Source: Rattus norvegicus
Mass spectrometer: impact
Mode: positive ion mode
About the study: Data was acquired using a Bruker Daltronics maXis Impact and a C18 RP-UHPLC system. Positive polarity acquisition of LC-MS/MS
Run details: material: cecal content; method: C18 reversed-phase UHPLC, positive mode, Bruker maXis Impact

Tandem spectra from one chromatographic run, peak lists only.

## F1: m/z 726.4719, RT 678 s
99.076/33  117.088/52
157.118/32  175.129/39
395.239/31  417.257/26
439.265/25  447.277/38
453.281/38  463.275/25
468.289/34  475.288/31
477.287/29  497.307/25
505.320/33  563.358/26
621.405/28  677.444/29
677.774/41  681.422/26
709.449/29  726.471/999

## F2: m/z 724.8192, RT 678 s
87.042/294  99.076/468
117.087/429  157.118/569
175.128/487  233.168/287
361.212/294  389.241/440
409.253/518  419.247/399
439.266/376  447.284/510
505.316/334  555.350/307
563.358/300  677.435/534
677.774/285  679.437/301
721.461/989  721.797/999
722.130/731  722.463/685

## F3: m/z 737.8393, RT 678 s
99.078/737  115.071/516
117.087/999  157.119/398
175.129/843  233.170/696
380.236/446  389.239/691
409.256/631  432.259/413
438.274/631  447.278/987
461.277/439  467.297/685
496.319/923  505.320/599
563.361/543  621.401/667
679.439/753  735.464/581
735.802/522  736.137/410

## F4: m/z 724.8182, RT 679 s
87.041/578  99.078/514
115.072/385  117.086/931
157.118/436  233.167/604
419.250/383  439.268/381
447.280/604  468.285/423
489.303/393  491.303/378
504.314/439  505.315/399
563.357/495  621.398/382
677.434/419  677.771/406
721.458/975  721.802/999
722.134/538  722.467/550

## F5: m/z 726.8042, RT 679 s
99.078/49  117.087/41
157.119/43  175.128/62
375.227/37  380.238/37
381.224/39  389.239/39
409.255/40  446.274/52
447.280/55  449.262/43
467.293/48  468.286/38
496.314/38  497.305/39
505.319/49  511.324/37
563.357/50  677.777/57
679.442/43  726.805/999

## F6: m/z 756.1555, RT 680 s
87.042/62  115.072/50
117.088/89  157.117/66
173.093/56  175.129/52
389.239/54  396.233/56
409.258/62  425.251/63
438.278/66  447.280/99
467.296/66  483.290/69
496.317/54  505.317/80
563.369/73  570.350/64
679.442/58  711.430/49
737.483/57  756.155/999

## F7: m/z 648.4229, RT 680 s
115.070/32  117.088/62
157.118/38  175.127/36
186.118/37  351.213/43
371.228/28  380.235/34
389.237/66  390.241/28
409.256/64  437.271/31
438.277/57  438.778/33
447.279/102  467.295/81
496.315/67  505.318/40
563.361/70  621.399/58
629.078/29  648.423/999

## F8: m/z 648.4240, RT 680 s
115.072/36  117.088/54
157.116/27  175.129/32
215.138/31  331.203/32
380.236/48  389.239/82
409.255/52  409.755/32
438.277/86  438.778/39
447.280/61  448.282/27
467.297/44  496.315/36
505.317/66  525.334/26
563.359/50  621.397/63
622.409/36  648.423/999

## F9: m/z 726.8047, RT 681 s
99.078/30  117.087/62
175.128/41  381.224/31
389.240/39  391.221/39
409.257/41  417.251/50
447.282/42  467.295/30
468.291/47  489.303/30
496.316/40  497.307/48
505.321/46  507.302/31
526.330/38  526.826/37
563.358/34  621.406/33
679.438/42  726.807/999

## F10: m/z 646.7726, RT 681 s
115.071/340  117.088/357
157.118/338  175.128/563
233.169/354  313.188/353
380.235/310  389.240/823
409.256/559  409.760/367
438.274/342  447.278/999
467.296/662  496.321/472
505.323/906  554.863/294
563.364/490  621.399/779
643.418/529  643.750/902
644.082/577  644.422/347

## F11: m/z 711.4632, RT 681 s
99.078/44  117.086/48
133.082/28  157.118/35
175.126/52  186.119/36
409.262/34  417.251/31
438.276/40  446.272/55
447.281/54  453.274/32
463.273/27  504.314/37
505.321/38  563.355/30
621.396/36  662.765/56
663.092/27  679.441/39
709.451/34  711.461/999

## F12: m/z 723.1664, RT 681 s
99.077/472  117.087/999
175.127/602  233.168/413
389.243/682  410.247/406
438.275/618  439.264/605
446.275/398  447.282/645
449.256/426  467.294/455
468.289/507  468.786/412
497.305/481  505.318/491
555.346/434  563.360/609
621.406/503  679.442/607
681.410/488  721.460/614

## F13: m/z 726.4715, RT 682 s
87.040/23  99.077/28
117.088/55  157.118/36
175.129/29  380.236/25
381.229/25  389.240/27
409.254/28  410.249/37
438.270/30  439.269/31
447.280/39  468.287/39
497.306/32  505.318/34
526.326/39  563.355/22
621.399/30  679.439/33
681.421/23  726.471/999

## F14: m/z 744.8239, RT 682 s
117.088/87  371.232/70
380.236/71  389.240/101
409.257/131  438.275/137
438.778/75  447.284/102
467.294/138  496.315/132
505.321/92  525.336/71
554.354/83  621.399/85
679.439/104  737.478/126
740.810/76  741.148/755
741.481/690  741.817/443
742.147/175  744.824/999

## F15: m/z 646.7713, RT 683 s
117.088/601  175.128/565
186.118/300  313.190/354
331.203/276  351.215/301
380.234/410  389.240/905
409.255/370  409.758/623
429.272/297  438.277/644
447.281/967  448.281/306
467.297/610  496.315/366
503.309/315  505.319/999
563.358/597  621.399/642
643.413/307  643.755/410

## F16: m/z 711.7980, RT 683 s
117.087/50  133.081/26
157.098/41  157.117/25
175.128/37  347.196/23
388.232/31  389.244/33
405.237/22  409.761/22
419.251/25  438.278/23
446.273/27  447.279/38
463.279/22  475.293/26
505.313/27  533.334/27
563.357/23  579.355/26
679.432/23  711.796/999

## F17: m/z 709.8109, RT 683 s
115.070/255  117.089/402
175.127/474  389.244/407
405.234/261  417.254/385
446.275/325  447.281/281
463.276/320  467.296/290
475.292/341  504.310/331
505.314/307  563.357/322
621.399/374  663.095/276
695.439/281  706.796/331
706.951/305  707.121/744
707.205/576  707.459/999

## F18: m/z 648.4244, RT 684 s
117.088/37  175.128/33
186.118/27  313.188/31
351.216/29  380.236/44
389.239/57  409.256/39
429.274/22  438.275/46
438.777/26  447.281/81
467.294/54  496.314/42
496.817/23  505.319/59
554.351/23  563.360/55
564.362/22  621.400/55
622.402/25  648.424/999

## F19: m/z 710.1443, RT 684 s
115.072/413  117.087/884
133.082/334  157.118/314
175.129/484  389.238/367
409.252/377  417.251/372
446.278/333  447.281/510
463.273/351  475.296/474
504.312/374  505.321/524
563.357/472  579.354/318
621.397/332  679.442/477
695.431/370  707.128/387
707.211/331  707.452/999

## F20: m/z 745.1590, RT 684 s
117.087/64  175.128/65
380.236/59  409.257/82
438.274/92  438.779/82
447.279/93  467.297/107
467.792/52  496.317/83
505.319/68  525.337/70
554.356/63  563.358/57
621.399/69  679.440/77
726.475/62  737.479/67
741.480/331  741.818/217
742.148/83  745.160/999

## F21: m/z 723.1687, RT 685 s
99.078/584  117.087/980
175.128/744  233.170/620
380.235/607  389.242/524
409.256/557  410.253/761
438.276/999  439.268/795
447.278/749  467.295/946
468.290/793  468.785/636
505.324/713  526.325/497
563.362/502  621.400/776
679.438/997  720.791/538
721.128/487  721.458/552

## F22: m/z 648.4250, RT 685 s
117.087/41  175.129/25
186.119/26  313.192/25
351.215/31  380.236/46
389.239/57  409.255/50
409.757/28  438.276/55
438.778/36  447.279/67
467.297/46  496.313/41
505.320/58  506.326/20
525.336/21  563.361/53
621.398/53  622.405/22
645.661/25  648.425/999

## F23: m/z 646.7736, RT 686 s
117.088/499  175.128/353
186.119/319  313.192/327
351.215/336  371.231/267
380.235/450  389.241/839
409.257/679  438.277/691
438.776/340  447.279/999
467.294/646  467.802/335
496.322/357  505.319/925
506.324/274  525.339/262
563.362/920  564.366/273
621.400/797  622.406/304

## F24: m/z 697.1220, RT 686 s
99.077/34  108.083/34
115.072/28  117.088/50
157.116/28  158.960/38
175.127/35  186.121/35
226.948/39  313.191/32
389.241/31  395.242/33
419.251/41  424.258/39
447.280/48  453.283/40
482.304/55  540.339/42
563.359/37  621.399/34
679.438/41  697.121/999

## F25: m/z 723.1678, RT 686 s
87.042/461  117.088/999
157.118/485  175.127/552
177.108/701  380.232/549
381.226/568  389.239/733
410.248/569  438.278/485
439.264/815  447.280/740
467.298/476  468.287/666
497.309/669  505.324/623
621.404/747  679.443/712
681.423/582  696.796/569
697.122/926  721.125/555

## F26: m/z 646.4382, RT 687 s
117.088/597  175.128/288
186.120/336  313.191/287
331.201/265  371.230/288
380.236/496  380.740/236
389.241/746  390.243/242
409.257/636  438.277/664
438.778/359  447.280/999
467.298/527  467.798/284
496.316/527  505.321/780
525.337/375  563.362/683
564.364/264  621.398/805

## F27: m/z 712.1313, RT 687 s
117.088/61  157.117/38
175.129/32  359.213/44
388.233/52  389.240/45
395.242/34  409.256/37
417.252/41  433.267/33
446.274/50  447.281/71
463.280/33  475.296/44
504.315/37  505.320/45
533.330/43  563.356/35
621.397/41  679.437/53
695.441/43  712.133/999

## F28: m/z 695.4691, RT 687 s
117.088/699  157.118/449
233.171/439  389.242/473
409.255/444  419.248/527
424.261/640  447.277/725
453.280/552  467.303/536
477.286/545  482.300/524
505.318/495  511.323/447
535.335/555  563.356/469
621.402/506  648.431/500
679.440/536  692.123/596
692.447/999  692.794/516

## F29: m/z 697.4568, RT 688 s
158.961/44  175.128/45
186.118/39  226.945/51
361.212/40  366.222/39
395.240/58  419.252/58
424.259/67  438.279/75
447.283/72  453.287/48
482.302/44  505.316/51
511.318/42  563.357/44
593.367/39  621.397/42
651.411/39  679.444/48
695.948/60  697.457/999

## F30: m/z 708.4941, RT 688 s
117.088/999  175.128/729
380.237/573  388.234/579
389.239/728  405.235/541
409.254/619  417.252/639
438.279/520  446.275/586
447.278/959  463.274/535
475.292/810  504.314/576
505.314/606  533.331/522
562.351/549  563.360/631
579.356/518  621.401/767
679.438/794  706.956/527

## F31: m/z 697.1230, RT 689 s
87.041/30  117.087/31
158.958/25  380.238/25
389.242/40  395.242/28
409.256/26  419.253/32
424.262/42  438.278/29
447.280/40  453.279/37
467.297/30  482.302/29
496.318/29  511.323/32
563.363/25  593.366/28
621.400/39  651.411/27
679.437/37  697.122/999

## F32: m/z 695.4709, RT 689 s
99.076/695  117.087/698
157.118/580  313.188/508
361.212/516  389.240/748
409.252/656  419.250/706
424.262/707  447.282/619
453.283/742  477.293/492
482.304/874  505.319/748
511.320/532  535.328/503
540.346/499  563.361/877
621.402/988  651.409/684
679.438/654  692.451/999

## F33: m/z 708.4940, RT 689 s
117.088/998  175.128/589
233.171/647  347.196/578
388.231/693  389.242/758
405.236/817  409.256/712
446.276/999  447.279/821
475.292/652  504.310/585
505.320/827  533.334/622
563.356/729  579.357/581
621.403/756  637.399/549
679.443/679  695.434/854
706.450/543  706.790/654

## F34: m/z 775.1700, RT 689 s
99.078/29  117.085/48
157.118/30  175.127/56
186.120/29  233.170/38
380.236/30  389.240/51
402.246/30  425.247/34
431.270/38  460.287/38
467.296/45  491.304/37
554.357/33  621.402/36
726.140/60  726.478/45
726.809/38  737.476/30
753.477/36  775.170/999

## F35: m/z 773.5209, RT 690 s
99.077/477  115.071/444
117.088/999  157.120/454
175.127/925  233.172/667
389.239/477  409.257/526
419.251/397  447.283/458
460.293/393  497.310/420
505.313/408  519.326/387
525.336/406  621.398/450
679.436/460  723.463/389
726.463/412  737.479/406
770.161/606  770.496/967

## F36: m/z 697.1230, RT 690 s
117.087/37  226.946/30
361.210/30  366.219/26
395.242/25  409.255/29
419.249/24  424.264/33
447.281/44  453.280/32
453.781/26  467.299/24
477.289/24  482.302/39
496.320/30  505.325/29
511.320/30  535.330/24
563.360/34  621.402/31
679.441/43  697.122/999

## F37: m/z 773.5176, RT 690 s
87.042/471  99.077/462
115.072/579  117.086/999
133.083/450  157.118/914
175.128/639  373.225/565
409.254/587  431.267/618
433.266/481  438.278/504
447.277/577  460.289/582
497.307/464  726.484/525
737.478/596  769.476/440
769.832/509  770.163/721
770.494/618  770.830/464

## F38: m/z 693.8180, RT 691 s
117.087/964  186.120/539
361.209/653  380.238/719
389.244/644  395.242/606
409.258/850  419.250/752
424.262/834  424.763/569
438.277/846  447.282/941
453.283/999  467.295/638
477.288/673  482.303/779
505.324/599  511.320/671
563.362/767  621.402/923
651.414/635  679.438/627

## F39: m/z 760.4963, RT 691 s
99.076/46  117.088/46
175.126/29  233.169/32
409.254/31  417.252/29
431.267/32  433.274/29
447.281/34  460.291/38
468.291/32  519.315/29
525.339/36  548.338/29
563.356/33  583.872/31
679.442/42  695.452/29
711.463/68  711.792/58
712.140/46  760.494/999

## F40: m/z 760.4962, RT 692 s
87.042/32  115.073/32
117.088/54  157.120/31
175.129/45  409.260/53
410.247/32  432.258/42
438.281/38  447.280/37
453.280/31  467.296/42
496.315/48  504.313/37
505.320/46  621.400/31
679.454/31  709.445/30
711.462/72  711.807/44
739.472/33  760.494/999

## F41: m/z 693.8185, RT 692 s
117.088/809  157.118/542
175.129/846  380.238/481
389.241/626  395.242/810
409.258/773  419.250/709
424.261/692  438.273/445
447.280/999  453.281/700
467.301/472  482.302/553
505.320/658  511.321/494
525.338/427  535.328/444
563.361/682  621.404/644
665.419/515  679.439/666

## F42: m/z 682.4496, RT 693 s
81.027/29  117.089/74
175.130/36  233.171/29
373.228/31  380.237/29
389.245/30  409.260/30
431.272/55  438.274/29
460.288/34  467.299/33
489.316/43  491.307/45
505.317/37  549.342/41
563.362/29  607.386/35
621.404/38  663.108/51
679.443/73  682.448/999

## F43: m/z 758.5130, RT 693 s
87.041/272  99.078/515
115.072/374  117.088/546
157.119/410  175.129/592
438.276/341  447.283/469
461.281/300  496.321/397
504.315/283  505.319/509
519.320/285  525.333/275
679.441/372  715.447/285
737.485/319  755.156/277
755.489/999  755.820/543
756.155/296  756.488/338

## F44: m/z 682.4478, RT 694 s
99.079/46  117.089/36
226.945/33  375.225/40
380.234/34  389.240/31
402.249/40  409.257/35
431.269/30  433.267/40
447.284/44  460.291/42
467.298/50  505.321/41
518.328/32  518.831/29
563.363/40  607.385/44
621.403/42  665.429/35
679.443/59  682.448/999

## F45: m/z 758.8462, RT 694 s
99.078/637  117.088/779
157.119/517  175.129/999
233.170/440  389.237/545
431.272/436  432.264/455
438.275/545  447.283/489
467.299/724  468.284/425
475.291/432  496.316/559
496.817/402  505.326/415
679.447/630  737.479/475
755.485/576  755.830/812
756.162/522  756.488/473

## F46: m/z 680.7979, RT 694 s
99.079/449  117.087/935
175.129/507  375.223/626
389.240/461  409.258/744
409.757/471  431.267/552
433.270/716  447.280/480
460.289/935  467.292/636
489.311/554  491.308/604
496.322/501  505.316/570
563.363/600  621.404/493
665.428/698  677.447/786
677.778/999  678.443/536

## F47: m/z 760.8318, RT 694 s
99.078/48  115.072/39
117.088/112  133.082/40
175.129/62  380.237/39
389.243/64  403.244/47
409.257/55  433.271/48
438.275/83  447.281/77
467.300/99  496.312/65
505.327/39  519.325/39
554.362/40  563.361/67
621.405/53  679.449/43
737.484/53  760.833/999

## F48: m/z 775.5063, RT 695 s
117.087/103  157.101/59
157.119/107  175.129/90
233.169/58  409.257/56
425.251/58  447.285/74
467.301/70  489.313/62
490.308/53  496.317/111
505.323/55  512.313/56
512.807/55  541.335/56
563.362/64  621.401/64
679.440/64  723.463/55
737.478/60  775.505/999

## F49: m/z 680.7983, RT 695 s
115.071/500  117.090/999
175.127/691  375.225/533
380.238/503  389.239/513
402.252/503  431.272/658
433.269/772  447.283/766
491.309/450  496.320/536
505.325/662  518.328/447
549.347/487  563.362/481
607.393/476  621.409/567
665.435/604  677.785/484
678.439/423  678.931/534

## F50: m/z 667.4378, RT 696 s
115.070/36  117.088/59
158.960/44  175.128/59
226.947/79  331.205/44
389.237/54  409.258/52
437.264/38  438.280/100
438.787/51  447.283/107
467.300/45  496.320/46
505.318/54  563.364/53
621.401/64  648.097/71
648.423/96  648.757/82
663.779/44  667.437/999

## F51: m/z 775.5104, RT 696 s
99.078/66  115.073/62
117.087/138  157.120/83
175.129/127  380.239/84
389.243/95  409.262/72
431.267/60  438.280/61
447.276/65  454.276/60
460.287/95  467.299/103
467.796/61  496.319/66
505.323/86  525.838/59
621.407/74  679.448/99
737.484/88  775.506/999

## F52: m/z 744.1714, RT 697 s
115.073/491  117.089/999
175.129/499  313.189/347
380.238/346  409.252/405
438.279/420  439.269/344
447.283/524  467.293/454
467.795/340  496.317/465
505.320/336  525.339/327
563.364/665  621.403/424
679.451/570  696.794/378
697.128/332  737.484/496
740.815/448  741.152/597

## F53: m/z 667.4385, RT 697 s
117.089/47  158.960/41
226.946/40  233.168/33
371.227/33  389.241/71
409.258/51  438.277/53
447.277/61  448.286/36
467.301/97  487.316/32
496.319/40  505.323/69
525.340/35  563.363/51
621.407/55  648.089/41
648.426/80  648.760/39
663.778/60  667.438/999

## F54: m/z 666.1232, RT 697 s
115.071/169  117.089/162
158.962/222  175.131/182
226.946/328  351.215/145
380.238/228  380.741/148
389.243/220  409.256/159
447.284/362  467.300/219
496.318/164  505.322/273
525.339/220  563.365/243
621.409/231  648.431/130
662.769/544  663.104/999
663.436/605  663.773/355

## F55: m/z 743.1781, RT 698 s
99.077/448  117.088/875
157.121/523  175.129/735
186.120/748  389.245/829
409.258/715  438.277/804
438.781/497  447.281/999
467.295/474  505.319/598
525.340/510  526.336/565
563.358/607  621.411/471
679.445/610  737.488/794
740.151/461  740.815/450
741.149/574  741.483/633

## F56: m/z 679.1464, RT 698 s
117.088/952  157.099/442
175.129/775  373.231/486
375.228/598  380.241/497
389.243/589  402.251/834
431.267/578  433.267/987
438.280/761  447.281/922
460.287/623  467.295/686
489.309/999  491.306/598
505.323/584  549.357/445
563.363/802  607.391/580
621.401/614  665.425/839

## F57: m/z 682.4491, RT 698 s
117.088/40  175.129/27
373.230/40  375.227/32
380.239/24  389.244/28
402.252/39  409.265/33
431.270/45  433.268/26
438.278/34  447.282/36
460.290/32  467.296/24
489.309/35  505.322/29
563.361/35  607.384/27
621.402/44  665.429/45
679.446/50  682.451/999

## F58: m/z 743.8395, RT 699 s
99.077/392  115.073/446
117.088/999  157.117/391
175.129/525  233.168/468
389.243/360  409.256/475
438.279/502  439.269/421
447.283/823  467.297/612
468.293/376  496.323/738
505.322/623  525.340/376
563.364/731  621.403/466
679.442/507  737.484/592
740.814/392  741.154/442

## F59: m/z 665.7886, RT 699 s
117.088/440  158.960/623
175.128/404  226.949/495
313.196/258  371.233/268
380.238/315  389.242/603
409.259/452  438.277/670
438.777/369  447.280/562
467.300/435  496.320/373
496.822/262  505.319/601
563.364/599  621.404/442
662.769/999  663.104/831
663.438/823  663.774/264

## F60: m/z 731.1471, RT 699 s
99.077/47  115.073/53
117.088/68  133.082/35
158.962/43  175.128/49
226.947/69  389.244/43
402.259/38  417.254/34
438.276/43  446.277/59
475.297/56  475.797/37
505.324/45  511.325/40
621.409/33  682.461/36
711.473/35  711.799/62
728.955/37  731.147/999
